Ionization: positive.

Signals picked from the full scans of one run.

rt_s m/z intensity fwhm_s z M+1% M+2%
46 249.918 2.3e3 6 - - -
46 255.010 3.6e3 2 - - -
47 176.555 4.5e3 33 - - -
47 239.966 3.6e3 17 - - -
47 307.907 3.2e3 25 - - -
47 230.889 2.8e3 29 - - -
47 255.945 8.5e3 13 - - -
47 289.927 3.9e3 24 - - -
47 220.166 3.6e3 4 - - -
47 257.979 6.1e3 4 - - -
48 185.115 5.8e3 11 - - -
48 271.916 2.6e3 3 - - -
48 203.034 8.0e3 13 - - -
48 185.560 3.8e3 60 - - -
48 173.932 2.5e3 5 - - -
48 112.007 4.8e3 26 - - -
48 325.919 3.1e3 21 - - -
48 261.898 2.6e3 2 - - -
48 229.142 2.4e3 3 - - -
49 145.003 3.7e3 21 - - -
49 218.977 4.7e3 3 - - -
49 126.990 3.7e3 6 - - -
49 146.977 3.0e3 7 - - -
49 241.979 3.3e3 8 - - -
50 195.963 5.0e3 24 - - -
50 130.016 3.5e3 3 - - -
50 181.026 2.8e3 2 - - -
50 152.057 9.0e3 8 - - -
50 180.540 3.9e3 3 - - -
50 364.031 2.8e3 3 - - -
50 258.133 2.5e3 4 - - -
51 313.051 1.2e4 3 1 21 22
51 346.018 9.3e3 3 - - -
51 192.008 7.3e3 3 - - -
51 347.039 6.4e3 3 - - -
51 210.019 6.0e3 3 - - -
51 196.986 5.3e3 3 1 22 -
51 412.981 5.1e3 3 - - -
51 380.991 4.4e3 3 - - -
51 213.513 4.0e3 3 - - -
51 301.077 3.8e3 36 - - -
51 397.004 3.6e3 3 1 27 70
51 388.062 2.9e3 3 - - -
51 344.999 2.8e3 2 - - -
51 405.057 2.8e3 3 - - -
51 430.991 2.5e3 3 - - -
51 268.060 7.2e3 3 - - -
51 251.084 2.8e3 2 - - -
52 261.057 5.2e3 4 - - -
52 283.024 5.2e3 4 - - -
52 266.033 1.3e4 3 - - -
52 95.049 1.2e4 4 - - -
52 91.054 8.7e3 3 1 8 -
52 349.988 3.3e3 3 - - -
52 317.996 3.1e3 3 1 18 -
52 204.062 3.1e3 2 - - -
52 124.044 3.1e3 4 - - -
52 121.065 2.6e3 3 - - -
53 349.982 2.8e3 3 - - -
53 327.031 2.4e3 3 - - -
53 271.916 2.5e3 3 - - -
53 220.023 5.7e3 2 - - -
53 111.010 4.9e3 134 - - -
53 185.114 4.7e3 2 - - -
54 232.927 5.2e3 2 - - -
55 258.130 2.4e3 5 - - -
55 189.008 8.7e3 3 - - -
56 132.103 6.7e3 3 1 11 -
56 86.097 6.3e3 3 - - -
56 185.023 4.8e3 2 - - -
56 270.131 2.4e3 2 - - -
57 239.969 3.1e3 3 - - -
57 307.910 2.7e3 3 - - -
57 239.966 3.4e3 2 - - -
57 146.976 3.4e3 4 - - -
58 257.979 6.6e3 4 - - -
58 145.000 3.5e3 4 - - -
58 145.004 3.5e3 3 - - -
58 274.965 3.2e3 7 - - -
58 261.898 3.0e3 10 - - -
59 185.115 5.6e3 3 - - -
59 137.971 3.1e3 21 - - -
59 271.916 2.5e3 3 - - -
59 255.010 3.7e3 9 - - -
59 220.023 6.2e3 3 - - -
59 236.999 4.1e3 10 - - -
59 266.882 2.5e3 5 - - -
59 176.037 2.5e3 3 - - -
61 86.097 1.1e4 3 - - -
61 292.083 2.6e3 3 - - -
61 359.042 2.3e3 3 - - -
61 275.090 3.5e3 2 - - -
61 200.076 2.8e3 3 - - -
61 292.080 2.3e3 3 - - -
61 318.879 1.2e4 2 - - -
61 100.112 9.9e3 1 - - -
61 220.874 9.5e3 1 - - -
61 231.907 8.9e3 11 - - -
61 259.991 6.9e3 2 - - -
61 86.955 5.8e3 2 - - -
61 428.002 3.6e3 1 - - -
61 135.118 2.9e3 3 - - -
62 234.065 3.5e3 3 - - -
62 318.021 2.5e3 3 - - -
63 307.085 5.1e3 4 2 26 -
64 272.933 4.8e3 2 - - -
64 271.920 2.3e3 3 - - -
65 274.965 3.2e3 4 - - -
65 256.954 2.3e3 17 - - -
65 272.936 5.2e3 5 - - -
65 301.072 2.7e3 3 - - -
66 230.893 2.5e3 2 - - -
66 220.023 6.4e3 7 - - -
66 218.977 4.6e3 8 - - -
67 220.169 4.2e3 4 - - -
67 130.016 3.9e3 3 - - -
67 220.026 6.2e3 3 - - -
67 202.014 4.1e3 49 - - -
67 230.889 2.8e3 17 - - -
68 325.915 3.2e3 7 - - -
68 263.932 2.5e3 3 - - -
68 216.086 3.2e3 11 - - -
69 145.000 3.6e3 9 - - -
70 231.907 5.7e3 11 - - -
72 220.023 6.1e3 5 - - -
72 274.968 3.4e3 3 - - -
72 191.941 2.4e3 30 - - -
72 158.962 7.6e3 41 - - -
72 257.975 7.3e3 8 - - -
72 218.977 4.6e3 5 - - -
73 257.979 6.9e3 5 - - -
73 302.927 2.5e3 61 - - -
73 357.083 3.2e3 3 - - -
73 266.882 2.4e3 4 - - -
74 255.945 9.6e3 40 - - -
74 325.915 3.7e3 3 - - -
74 145.005 3.6e3 4 - - -
74 317.051 2.4e3 13 - - -
75 289.927 4.4e3 78 - - -
75 112.006 4.9e3 50 - - -
75 218.977 4.7e3 3 - - -
75 220.166 4.3e3 17 - - -
75 255.010 3.8e3 8 - - -
76 257.975 7.0e3 2 - - -
76 195.960 4.5e3 8 - - -
76 268.103 5.6e3 3 1 14 -
76 317.056 2.3e3 6 - - -
76 136.062 3.7e3 5 - - -
77 239.966 4.0e3 21 - - -
77 301.072 2.5e3 5 - - -
77 307.907 4.0e3 41 - - -
77 271.920 2.6e3 3 - - -
78 308.955 2.6e3 37 - - -
78 257.979 7.5e3 4 - - -
78 220.023 6.7e3 5 - - -
78 218.974 4.8e3 3 - - -
78 274.965 3.7e3 12 - - -
78 195.964 4.3e3 2 - - -
78 263.928 2.3e3 7 - - -
79 257.975 6.7e3 2 - - -
79 272.936 5.7e3 10 - - -
79 176.555 4.7e3 23 - - -
79 357.076 3.8e3 53 - - -
80 176.988 2.4e3 9 - - -
80 282.903 2.5e3 4 - - -
80 174.052 2.4e3 48 - - -
81 255.010 3.5e3 4 - - -
81 177.951 8.1e3 3 - - -
81 291.963 2.3e3 14 - - -
81 218.977 4.9e3 3 - - -
81 325.915 3.3e3 32 - - -
82 261.898 3.2e3 29 - - -
82 301.076 2.8e3 6 - - -
82 249.918 2.6e3 30 - - -
82 266.882 2.6e3 4 - - -
82 129.979 3.9e3 8 - - -
83 291.070 3.7e3 3 - - -
83 137.970 3.4e3 26 - - -
83 173.928 2.9e3 60 - - -
83 231.907 5.9e3 10 - - -
83 137.045 3.8e3 4 - - -
83 263.932 2.7e3 2 - - -
83 339.068 2.6e3 44 - - -
83 266.878 2.5e3 4 - - -
83 185.115 6.8e3 39 - - -
83 279.092 6.0e3 7 - - -
83 96.964 3.0e3 3 - - -
84 257.979 7.5e3 5 - - -
84 274.968 3.6e3 6 - - -
84 229.140 3.3e3 28 - - -
84 282.907 2.8e3 4 - - -
84 220.026 5.9e3 5 - - -
84 195.960 4.9e3 25 - - -
84 236.999 4.2e3 4 - - -
84 317.051 2.4e3 30 - - -
85 357.074 3.2e3 3 - - -
86 241.979 3.3e3 5 - - -
86 218.977 4.7e3 3 - - -
86 239.966 4.1e3 17 - - -
86 282.910 2.4e3 3 - - -
